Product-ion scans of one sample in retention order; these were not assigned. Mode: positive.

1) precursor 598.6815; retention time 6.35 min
Mass      Abundance
113.0588  65
131.0692  49
133.0850  999
134.0886  63
175.0962  53
177.1121  407
221.1382  152
239.1490  54
265.1651  60
283.1754  48
311.1254  49
327.2006  55
371.2278  54
598.6862  114

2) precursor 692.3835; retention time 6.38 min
Mass      Abundance
102.0661  194
124.0794  201
133.0849  999
146.0933  130
155.0987  253
177.1121  472
199.1263  158
221.1386  280
243.1512  122
265.1639  121
271.1336  122
390.1553  175
408.1644  267
692.3880  423

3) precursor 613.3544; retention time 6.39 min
Mass      Abundance
113.0581  68
124.0797  62
131.0690  75
133.0852  999
134.0872  68
144.0766  41
175.0953  47
177.1121  405
221.1380  121
283.1739  72
309.1904  44
326.1747  43
371.2277  44
613.3557  127

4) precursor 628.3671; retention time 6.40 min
Mass      Abundance
95.0479   53
131.0688  75
133.0851  999
134.0881  71
144.0765  58
166.0885  75
175.0963  70
177.1120  369
199.1255  53
221.1388  161
265.1646  53
327.2015  75
371.2279  54
503.3040  63

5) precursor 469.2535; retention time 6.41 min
Mass      Abundance
102.0662  64
124.0796  53
133.0855  177
144.0760  57
166.0903  83
177.1124  118
250.1453  60
371.1598  129
390.1564  63
448.2085  261
449.1924  999
450.1947  309
466.2184  210
467.2206  49

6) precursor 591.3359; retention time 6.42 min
Mass      Abundance
133.0849  999
144.0763  346
155.0979  192
157.0630  163
177.1124  458
271.1313  381
272.1362  192
284.1261  137
300.1197  160
303.0976  294
311.1254  128
326.1723  274
452.1861  161
588.6586  121

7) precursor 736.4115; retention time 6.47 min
Mass      Abundance
102.0656  114
113.0585  81
124.0795  159
131.0695  81
133.0854  999
134.0892  102
146.0931  114
155.0976  211
177.1118  704
199.1255  192
221.1391  249
243.1518  115
265.1646  102
736.4135  424

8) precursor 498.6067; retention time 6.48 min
Mass      Abundance
102.0663  280
124.0796  317
133.0851  999
144.0760  427
155.0986  292
166.0900  411
177.1123  499
188.1028  400
199.1253  223
210.1158  283
221.1388  300
232.1292  194
254.1422  218
498.6098  255

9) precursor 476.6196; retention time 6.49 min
Mass      Abundance
102.0660  227
124.0799  206
133.0847  486
144.0771  78
146.0943  99
155.0881  108
168.1084  103
177.1119  197
183.0803  999
184.0833  74
221.1379  172
252.1026  86
265.1669  77
405.0938  99

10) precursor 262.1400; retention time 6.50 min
Mass      Abundance
105.0685  307
115.0514  350
117.0692  438
120.0821  230
128.0619  307
129.0688  999
130.0715  244
131.0489  371
131.0730  321
156.0803  593
168.0804  212
181.0856  251
214.0696  505
260.0749  215

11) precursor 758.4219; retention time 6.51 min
Mass      Abundance
102.0663  182
117.0906  91
124.0798  213
131.0702  100
133.0853  999
146.0934  113
155.0989  245
157.0638  73
177.1125  477
178.1167  74
199.1241  134
221.1382  232
265.1642  151
758.4235  468

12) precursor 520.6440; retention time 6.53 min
Mass      Abundance
102.0661  346
111.0719  60
124.0795  395
133.0852  999
146.0930  231
155.0985  451
166.0910  59
168.1073  83
177.1124  664
188.1029  59
199.1251  356
221.1385  407
243.1514  227
265.1645  141

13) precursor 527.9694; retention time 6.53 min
Mass      Abundance
102.0659  230
124.0796  316
133.0851  999
144.0761  429
146.0932  282
155.0989  293
166.0899  384
177.1121  645
188.1029  477
199.1248  200
210.1161  266
221.1386  340
232.1293  202
243.1486  143

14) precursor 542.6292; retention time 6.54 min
Mass      Abundance
102.0664  86
124.0793  95
133.0851  464
144.0761  216
166.0899  255
177.1123  248
188.1037  193
210.1157  131
221.1382  83
232.1295  121
254.1424  87
540.6265  82
540.9781  99
542.6321  999

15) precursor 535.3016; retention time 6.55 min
Mass      Abundance
102.0665  347
124.0798  345
133.0851  999
144.0761  134
146.0930  157
155.0986  384
166.0900  127
168.1066  100
177.1121  681
188.1026  100
199.1251  269
221.1383  345
243.1514  142
265.1646  99

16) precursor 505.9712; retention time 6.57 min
Mass      Abundance
102.0668  234
111.0723  120
124.0795  519
133.0854  999
146.0923  125
155.0984  421
168.1068  212
175.0968  121
177.1123  506
199.1248  392
221.1382  447
243.1518  250
265.1637  143
473.1457  96

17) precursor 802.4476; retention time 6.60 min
Mass      Abundance
102.0657  142
124.0801  141
133.0853  999
155.0979  197
166.0884  104
177.1124  529
199.1243  124
221.1397  318
243.1511  209
265.1643  171
449.1930  273
489.1838  365
490.1862  132
802.4549  334

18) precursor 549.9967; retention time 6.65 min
Mass      Abundance
102.0668  245
117.0902  68
124.0796  345
131.0696  68
133.0852  999
134.0892  67
146.0933  232
155.0990  531
168.1064  108
177.1122  685
199.1254  415
221.1382  496
243.1508  241
265.1650  192

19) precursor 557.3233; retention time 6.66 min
Mass      Abundance
102.0665  360
124.0789  280
133.0853  999
144.0771  267
146.0927  129
155.0984  169
166.0904  379
177.1125  666
188.1026  285
199.1248  161
210.1168  193
221.1374  335
254.1415  140
265.1637  133

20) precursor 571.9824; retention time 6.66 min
Mass      Abundance
102.0663  264
124.0793  280
133.0852  999
144.0767  426
146.0935  164
155.0983  305
166.0900  625
177.1124  759
188.1035  384
199.1251  198
210.1168  232
221.1376  299
232.1302  223
571.9858  286

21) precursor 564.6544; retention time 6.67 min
Mass      Abundance
102.0662  239
124.0795  313
131.0692  69
133.0850  999
146.0929  218
155.0988  476
168.1071  89
177.1120  718
188.1028  54
199.1251  345
221.1385  380
222.1418  53
243.1513  214
265.1656  131

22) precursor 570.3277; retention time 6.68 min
Mass      Abundance
102.0663  269
124.0794  277
133.0850  999
144.0767  288
146.0933  286
155.0981  326
166.0903  383
168.1072  193
177.1119  757
188.1032  301
199.1251  309
210.1155  201
221.1390  304
243.1513  286

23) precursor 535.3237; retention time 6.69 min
Mass      Abundance
102.0650  380
124.0799  767
133.0841  999
144.0757  249
146.0917  452
155.0982  363
157.0632  392
177.1120  669
221.0923  335
221.1392  332
232.1305  215
243.1526  213
295.0075  229
475.1318  215

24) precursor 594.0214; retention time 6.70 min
Mass      Abundance
102.0661  316
124.0797  370
133.0852  999
144.0765  72
146.0930  239
155.0987  451
166.0900  64
168.1072  117
177.1124  760
199.1253  355
221.1385  402
243.1515  248
265.1644  171
309.1902  64

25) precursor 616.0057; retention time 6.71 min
Mass      Abundance
102.0663  108
124.0799  101
133.0852  430
144.0763  223
146.0930  92
166.0900  227
177.1124  219
188.1036  197
210.1163  154
221.1389  119
232.1297  119
254.1428  87
614.3552  93
616.0097  999

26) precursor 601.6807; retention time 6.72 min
Mass      Abundance
102.0661  184
124.0800  253
133.0851  999
144.0762  465
146.0932  182
155.0987  320
166.0906  527
177.1126  610
188.1032  387
199.1249  250
210.1168  306
221.1383  351
232.1294  236
243.1508  184

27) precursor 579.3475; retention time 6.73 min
Mass      Abundance
102.0661  349
124.0801  366
133.0847  999
145.0723  92
146.0935  235
155.0987  269
166.0914  85
168.1062  146
177.1127  565
190.1203  91
199.1247  311
221.1387  323
243.1508  189
265.1636  179

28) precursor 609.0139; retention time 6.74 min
Mass      Abundance
102.0659  270
124.0798  379
133.0852  999
146.0930  201
155.0985  396
166.0898  87
168.1070  109
177.1123  754
188.1039  67
199.1252  329
221.1385  418
243.1516  203
265.1649  189
309.1908  84

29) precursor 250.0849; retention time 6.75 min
Mass      Abundance
104.9992  205
105.0685  626
112.0205  999
117.0679  249
118.0645  255
119.0848  493
128.0612  478
129.0688  483
130.0649  689
131.0722  786
144.0799  242
146.0961  389
161.0411  210
171.1043  191

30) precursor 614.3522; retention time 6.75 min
Mass      Abundance
102.0665  192
124.0799  291
133.0851  999
144.0761  516
146.0929  182
155.0986  214
166.0903  463
177.1121  614
188.1036  321
199.1251  172
210.1161  264
221.1386  373
232.1299  221
254.1425  180

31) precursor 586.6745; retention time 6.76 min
Mass      Abundance
102.0664  272
124.0806  364
133.0850  999
144.0770  182
146.0946  417
166.0899  283
177.1119  591
183.0792  209
199.1259  266
210.1165  156
221.1353  300
265.1627  212
326.1564  814
584.2289  417

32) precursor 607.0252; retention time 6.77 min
Mass      Abundance
102.0665  337
117.0898  70
124.0794  325
133.0852  999
144.0759  78
146.0932  306
155.0983  565
168.1068  102
177.1123  771
199.1252  340
221.1389  418
243.1521  247
265.1651  246
309.1905  72

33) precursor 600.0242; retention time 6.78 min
Mass      Abundance
124.0805  265
133.0848  999
144.0762  176
146.0931  344
166.0896  189
177.1119  576
183.0796  256
188.1020  328
199.1259  279
221.1377  433
232.1289  200
340.2582  394
354.2748  232
467.3633  245

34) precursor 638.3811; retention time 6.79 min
Mass      Abundance
102.0662  305
124.0797  324
133.0850  999
144.0761  83
146.0933  207
155.0986  408
166.0900  98
168.1071  119
177.1122  716
199.1253  298
210.1169  75
221.1384  406
243.1517  215
265.1652  216

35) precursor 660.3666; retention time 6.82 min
Mass      Abundance
124.0801  196
133.0852  999
144.0762  458
155.0984  216
166.0903  455
177.1124  595
188.1033  404
199.1250  173
210.1165  262
221.1385  244
232.1287  319
254.1425  172
658.3815  212
660.3704  944

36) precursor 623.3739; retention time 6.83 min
Mass      Abundance
102.0658  414
117.0889  147
124.0809  166
133.0856  999
146.0935  313
155.0983  525
177.1120  788
199.1252  351
221.1387  638
233.1646  168
243.1503  281
265.1649  246
388.2550  193
492.3183  259

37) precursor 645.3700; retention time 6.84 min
Mass      Abundance
102.0658  248
124.0806  219
133.0846  999
144.0768  267
155.0991  235
166.0898  344
177.1121  725
188.1034  254
199.1247  212
210.1164  211
221.1380  269
232.1300  229
254.1422  218
645.3640  280

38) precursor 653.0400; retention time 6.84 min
Mass      Abundance
102.0665  245
117.0899  73
124.0796  364
131.0694  72
133.0852  999
146.0933  170
155.0984  454
168.1073  106
177.1124  689
199.1250  281
221.1381  498
243.1516  233
265.1644  186
309.1911  98

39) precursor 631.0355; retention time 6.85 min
Mass      Abundance
102.0665  575
117.0911  263
124.0800  518
133.0849  999
144.0752  223
145.0716  289
146.0935  370
155.0976  375
177.1116  734
183.0812  277
188.1033  481
199.1236  420
221.1376  511
265.1669  319

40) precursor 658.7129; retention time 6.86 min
Mass      Abundance
124.0790  284
133.0855  999
144.0768  392
146.0934  323
155.0987  339
166.0905  341
177.1124  838
188.1023  361
199.1251  268
210.1173  339
221.1385  376
243.1515  200
254.1427  224
392.2537  237

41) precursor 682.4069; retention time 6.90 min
Mass      Abundance
102.0664  221
124.0799  337
133.0852  999
146.0930  165
155.0983  352
166.0901  123
168.1071  109
177.1121  673
199.1253  310
221.1383  397
243.1513  223
265.1647  182
287.1775  105
326.2437  93

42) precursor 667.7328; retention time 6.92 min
Mass      Abundance
102.0665  382
124.0805  232
133.0853  999
144.0748  101
146.0941  312
155.0983  306
168.1074  104
177.1119  779
199.1249  291
221.1395  350
243.1511  213
265.1648  202
287.1789  94
309.1907  157

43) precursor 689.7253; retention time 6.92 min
Mass      Abundance
102.0666  213
124.0795  258
133.0851  999
144.0766  290
146.0927  260
155.0982  230
166.0898  462
177.1128  689
188.1026  330
210.1170  321
221.1398  323
232.1284  310
265.1647  182
689.7205  353

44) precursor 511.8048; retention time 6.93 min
Mass      Abundance
102.0661  630
124.0800  627
131.0686  70
133.0853  999
134.0889  78
146.0928  482
155.0984  490
168.1067  165
177.1121  774
190.1196  93
199.1246  302
221.1388  339
243.1519  200
265.1643  151

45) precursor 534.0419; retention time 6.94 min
Mass      Abundance
102.0662  438
124.0799  552
133.0852  999
146.0930  316
155.0984  440
166.0901  93
168.1066  164
177.1122  672
188.1032  70
190.1196  68
199.1254  286
221.1386  297
243.1518  136
265.1639  122

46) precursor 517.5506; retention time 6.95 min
Mass      Abundance
102.0661  446
124.0800  460
133.0852  999
144.0752  148
146.0929  365
155.0981  447
166.0899  117
168.1063  186
177.1126  577
188.1018  106
190.1214  107
199.1251  146
221.1381  334
265.1660  151

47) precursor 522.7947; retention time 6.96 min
Mass      Abundance
102.0660  493
124.0799  538
133.0852  999
144.0776  69
146.0935  363
155.0986  485
168.1068  189
177.1119  659
190.1206  80
199.1250  294
221.1386  277
243.1519  120
265.1635  152
309.1913  62

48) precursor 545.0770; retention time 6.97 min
Mass      Abundance
102.0661  396
124.0799  438
133.0851  999
144.0762  60
146.0934  314
155.0986  366
166.0904  70
168.1068  144
177.1122  667
188.1032  61
199.1252  277
221.1384  288
243.1511  120
265.1640  140

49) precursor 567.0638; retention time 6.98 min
Mass      Abundance
102.0664  361
124.0799  433
133.0853  999
144.0765  340
146.0931  276
155.0985  241
166.0899  374
177.1124  529
188.1031  280
199.1252  185
210.1165  187
221.1383  260
232.1293  182
567.0656  504

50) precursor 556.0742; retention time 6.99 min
Mass      Abundance
102.0663  418
124.0798  493
133.0853  999
144.0764  99
146.0932  316
155.0986  410
166.0903  81
168.1069  164
177.1124  690
188.1031  94
199.1253  282
221.1383  299
243.1513  145
265.1642  166

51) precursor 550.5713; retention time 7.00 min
Mass      Abundance
102.0664  371
124.0797  493
133.0852  999
144.0759  213
146.0934  326
155.0984  413
166.0900  227
168.1064  188
177.1122  698
188.1036  143
199.1252  240
210.1161  127
221.1385  334
243.1514  135

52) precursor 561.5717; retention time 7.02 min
Mass      Abundance
102.0661  341
124.0799  461
133.0854  999
144.0768  170
146.0930  316
155.0984  336
166.0901  198
168.1067  131
177.1122  591
188.1032  147
199.1250  276
210.1168  133
221.1389  284
243.1510  157

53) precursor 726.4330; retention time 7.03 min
Mass      Abundance
102.0657  257
117.0895  195
124.0794  526
131.0693  132
133.0857  999
146.0937  370
155.0985  430
177.1131  650
188.1043  128
189.1024  151
199.1263  192
221.1380  535
243.1503  158
265.1648  203

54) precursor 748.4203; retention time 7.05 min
Mass      Abundance
102.0648  256
133.0850  999
134.0886  177
144.0758  254
145.0740  138
146.0931  157
166.0917  224
168.1078  185
177.1121  620
188.1029  157
199.1240  172
210.1151  142
221.1371  355
254.1461  138

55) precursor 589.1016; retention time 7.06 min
Mass      Abundance
102.0662  397
124.0797  483
133.0851  999
146.0930  320
155.0985  381
166.0900  95
168.1070  158
177.1123  693
188.1030  80
190.1200  97
199.1250  274
221.1384  331
243.1515  147
265.1647  152

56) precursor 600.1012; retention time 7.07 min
Mass      Abundance
102.0662  355
124.0796  447
133.0851  999
144.0763  134
146.0931  287
155.0985  332
166.0898  145
168.1066  149
177.1122  671
188.1031  128
199.1253  266
221.1383  285
243.1511  164
265.1644  161

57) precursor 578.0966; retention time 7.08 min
Mass      Abundance
102.0662  370
124.0795  477
133.0851  999
144.0758  86
146.0932  390
155.0980  347
166.0902  100
168.1074  156
177.1122  658
190.1203  126
199.1251  310
221.1386  360
243.1516  176
265.1649  166

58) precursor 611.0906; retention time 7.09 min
Mass      Abundance
102.0662  368
124.0799  464
133.0852  999
144.0761  153
146.0931  290
155.0985  359
166.0902  175
168.1067  154
177.1122  619
188.1034  150
199.1253  271
221.1384  336
265.1650  160
611.0919  128

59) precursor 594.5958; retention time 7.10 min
Mass      Abundance
102.0665  389
124.0796  451
133.0851  999
144.0765  182
146.0932  328
155.0984  331
166.0900  256
168.1062  165
177.1121  728
188.1031  159
199.1250  265
221.1379  333
243.1516  147
265.1644  150

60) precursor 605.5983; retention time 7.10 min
Mass      Abundance
102.0661  375
124.0795  508
133.0852  999
144.0760  257
146.0930  251
155.0986  296
166.0902  253
168.1067  172
177.1121  629
188.1031  213
199.1249  259
210.1157  176
221.1385  344
243.1512  172

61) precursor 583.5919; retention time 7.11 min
Mass      Abundance
102.0660  339
124.0794  545
133.0849  999
144.0768  168
146.0932  341
155.0985  257
166.0905  193
168.1059  182
177.1121  559
190.1196  144
199.1250  269
210.1165  162
221.1387  347
265.1659  190

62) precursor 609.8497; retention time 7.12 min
Mass      Abundance
102.0662  417
117.0901  87
124.0796  437
133.0851  999
146.0929  297
155.0986  354
166.0908  75
168.1067  170
177.1120  620
190.1195  102
199.1254  285
221.1382  329
243.1514  178
265.1652  201

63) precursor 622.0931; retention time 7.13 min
Mass      Abundance
102.0662  406
124.0795  531
133.0851  999
144.0763  96
146.0931  334
155.0985  426
166.0901  148
168.1069  193
177.1121  738
199.1252  301
221.1381  380
243.1512  187
265.1646  216
309.1909  102

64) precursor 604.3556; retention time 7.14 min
Mass      Abundance
102.0663  400
124.0796  418
133.0851  999
144.0758  193
146.0927  376
155.0983  397
166.0900  307
168.1068  150
177.1120  579
188.1030  170
199.1245  269
210.1167  93
221.1390  318
243.1514  160

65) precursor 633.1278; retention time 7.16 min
Mass      Abundance
102.0661  327
124.0795  422
133.0852  999
144.0759  95
146.0931  268
155.0983  330
166.0896  92
168.1067  168
177.1120  668
190.1205  95
199.1251  319
221.1381  407
243.1514  210
265.1646  171

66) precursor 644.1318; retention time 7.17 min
Mass      Abundance
102.0662  337
117.0900  100
124.0799  421
133.0852  999
144.0763  110
146.0929  302
155.0987  398
166.0901  107
168.1067  180
177.1124  625
199.1251  272
221.1386  377
243.1519  161
265.1646  160

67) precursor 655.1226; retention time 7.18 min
Mass      Abundance
102.0661  401
124.0795  406
133.0852  999
146.0930  312
155.0985  369
166.0902  150
168.1067  164
177.1122  694
188.1034  125
199.1252  254
210.1159  120
221.1384  354
243.1514  175
265.1646  189

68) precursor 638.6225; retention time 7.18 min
Mass      Abundance
102.0659  453
124.0795  700
133.0849  999
144.0760  272
146.0939  300
155.0981  424
166.0904  280
168.1072  198
177.1122  711
188.1039  217
199.1255  285
221.1381  369
243.1506  184
265.1645  245

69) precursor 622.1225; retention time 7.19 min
Mass      Abundance
102.0664  406
117.0895  138
124.0800  565
133.0853  999
144.0764  161
146.0929  320
155.0989  270
168.1071  164
177.1117  638
188.1022  135
199.1245  310
221.1396  269
243.1509  166
265.1653  143

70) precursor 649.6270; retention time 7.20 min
Mass      Abundance
102.0661  331
124.0798  344
133.0851  999
144.0760  171
146.0931  291
155.0985  292
166.0894  173
168.1069  183
177.1120  615
188.1022  191
199.1251  225
221.1387  312
243.1521  155
265.1644  163

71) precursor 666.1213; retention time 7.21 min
Mass      Abundance
102.0660  289
124.0797  403
133.0851  999
144.0759  111
146.0932  279
155.0987  297
166.0899  127
168.1066  145
177.1120  659
188.1035  123
199.1250  259
221.1384  311
243.1516  205
265.1647  175

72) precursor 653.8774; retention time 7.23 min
Mass      Abundance
102.0663  286
124.0797  482
133.0853  999
144.0756  165
146.0930  221
155.0986  351
166.0900  229
168.1065  178
177.1121  665
188.1024  138
199.1253  207
221.1390  360
243.1526  137
339.0486  139

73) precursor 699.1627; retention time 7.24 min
Mass      Abundance
102.0662  310
124.0798  514
133.0852  999
144.0762  177
146.0933  275
155.0988  293
166.0903  208
168.1066  170
177.1119  677
188.1030  153
199.1255  247
221.1384  352
243.1514  144
265.1648  190

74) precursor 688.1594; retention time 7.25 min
Mass      Abundance
102.0661  315
117.0902  119
124.0798  377
133.0851  999
146.0933  360
155.0984  335
166.0898  195
168.1071  140
177.1124  570
188.1034  139
199.1254  290
221.1387  339
243.1505  207
265.1646  185

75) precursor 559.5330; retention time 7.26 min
Mass      Abundance
102.0663  445
124.0798  583
133.0853  999
144.0762  105
146.0930  406
155.0983  398
166.0898  138
168.1069  181
177.1124  635
188.1036  119
199.1251  224
221.1385  282
243.1511  138
265.1647  138

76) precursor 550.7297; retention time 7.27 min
Mass      Abundance
102.0661  512
124.0797  637
133.0852  999
144.0765  115
146.0932  452
155.0983  420
168.1071  191
177.1121  813
188.1038  103
190.1206  110
199.1252  254
221.1383  368
243.1505  189
265.1643  190

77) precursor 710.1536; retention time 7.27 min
Mass      Abundance
102.0661  300
124.0796  348
133.0852  999
146.0930  347
155.0985  330
166.0903  139
168.1073  162
177.1120  709
188.1031  108
190.1203  106
199.1255  252
221.1382  358
243.1523  161
265.1651  184

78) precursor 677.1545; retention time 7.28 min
Mass      Abundance
102.0665  401
117.0896  173
124.0800  462
133.0854  999
144.0758  178
146.0930  395
155.0995  273
166.0908  268
177.1117  612
188.1023  216
199.1252  204
210.1164  166
221.1381  417
243.1513  140

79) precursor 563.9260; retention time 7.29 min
Mass      Abundance
102.0664  470
124.0799  580
133.0853  999
144.0764  102
146.0928  365
155.0985  366
168.1074  211
177.1122  692
188.1027  114
190.1202  80
199.1256  285
221.1386  301
243.1521  144
265.1643  120

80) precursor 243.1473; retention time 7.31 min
Mass      Abundance
103.0532  228
105.0673  454
115.0518  171
117.0675  283
120.0803  494
128.0602  288
129.0691  297
153.0676  191
154.0759  194
155.0842  999
167.0815  231
168.9174  171
214.0647  168
240.1009  388

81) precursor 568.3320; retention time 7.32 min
Mass      Abundance
102.0660  373
124.0798  499
133.0854  999
144.0764  199
146.0933  344
155.0989  375
166.0904  181
168.1070  182
177.1119  651
199.1248  269
221.1387  338
265.1632  151
391.1226  148
565.9813  218

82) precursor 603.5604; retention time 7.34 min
Mass      Abundance
102.0662  442
124.0798  531
133.0852  999
144.0760  119
146.0932  352
155.0987  321
166.0899  144
168.1071  178
177.1123  611
188.1028  119
199.1253  234
221.1388  321
243.1513  128
265.1648  154

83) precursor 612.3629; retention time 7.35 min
Mass      Abundance
102.0662  436
124.0798  504
133.0851  999
144.0766  137
146.0930  344
155.0985  357
166.0902  126
168.1068  176
177.1124  639
188.1029  113
199.1250  245
221.1383  313
243.1517  141
265.1643  139

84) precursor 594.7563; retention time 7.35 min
Mass      Abundance
102.0663  436
124.0801  622
133.0852  999
144.0768  113
146.0932  351
155.0985  370
166.0898  132
168.1067  212
177.1123  615
188.1031  138
199.1252  286
221.1385  374
243.1515  152
265.1649  134

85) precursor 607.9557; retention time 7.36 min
Mass      Abundance
102.0663  495
124.0798  636
133.0852  999
144.0763  99
146.0930  374
155.0985  387
166.0903  136
168.1070  207
177.1123  781
188.1028  133
199.1251  257
221.1388  377
243.1520  205
265.1651  150

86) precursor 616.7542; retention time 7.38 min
Mass      Abundance
102.0662  503
124.0795  528
133.0853  999
144.0763  131
146.0933  395
155.0987  362
166.0902  152
168.1068  184
177.1122  687
188.1036  130
199.1251  265
221.1380  334
243.1514  161
265.1647  149

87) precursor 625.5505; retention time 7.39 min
Mass      Abundance
102.0663  454
124.0797  509
133.0853  999
144.0761  152
146.0932  390
155.0985  318
166.0899  133
168.1068  169
177.1123  670
188.1027  127
199.1252  262
221.1383  351
243.1513  152
265.1638  140

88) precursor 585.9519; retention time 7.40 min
Mass      Abundance
102.0663  502
124.0801  592
133.0852  999
144.0760  281
146.0936  355
155.0989  361
166.0902  215
168.1071  205
177.1126  689
188.1037  149
199.1247  224
210.1164  170
221.1388  292
265.1657  179

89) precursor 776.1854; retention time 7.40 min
Mass      Abundance
102.0662  373
117.0896  204
124.0789  195
133.0856  999
144.0750  175
146.0931  439
155.0989  251
166.0910  201
177.1113  549
188.1032  292
199.1247  175
221.1377  263
243.1516  217
265.1642  184

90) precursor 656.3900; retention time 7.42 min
Mass      Abundance
102.0664  366
124.0797  509
133.0851  999
144.0762  155
146.0931  324
155.0983  301
166.0901  160
168.1073  195
177.1122  658
188.1032  158
199.1255  268
221.1384  343
243.1510  169
265.1646  167

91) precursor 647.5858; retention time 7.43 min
Mass      Abundance
102.0664  470
124.0798  516
133.0852  999
144.0757  151
146.0931  376
155.0986  387
166.0901  170
168.1067  208
177.1122  755
188.1033  138
199.1256  298
221.1382  417
243.1506  186
265.1644  202

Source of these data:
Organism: Photorhabdus or Xenorhabdus
Acquired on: impact
Preparation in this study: Bacterial cultures grown in two media, extracted with methanol, analysed by LC-MS/MS on a Bruker impact qTOF.
Extract: methanol
Method: Bruker impact qTOF LC-MS/MS
Material: bacterial culture extract
Study: PhotoXeno Thai screen
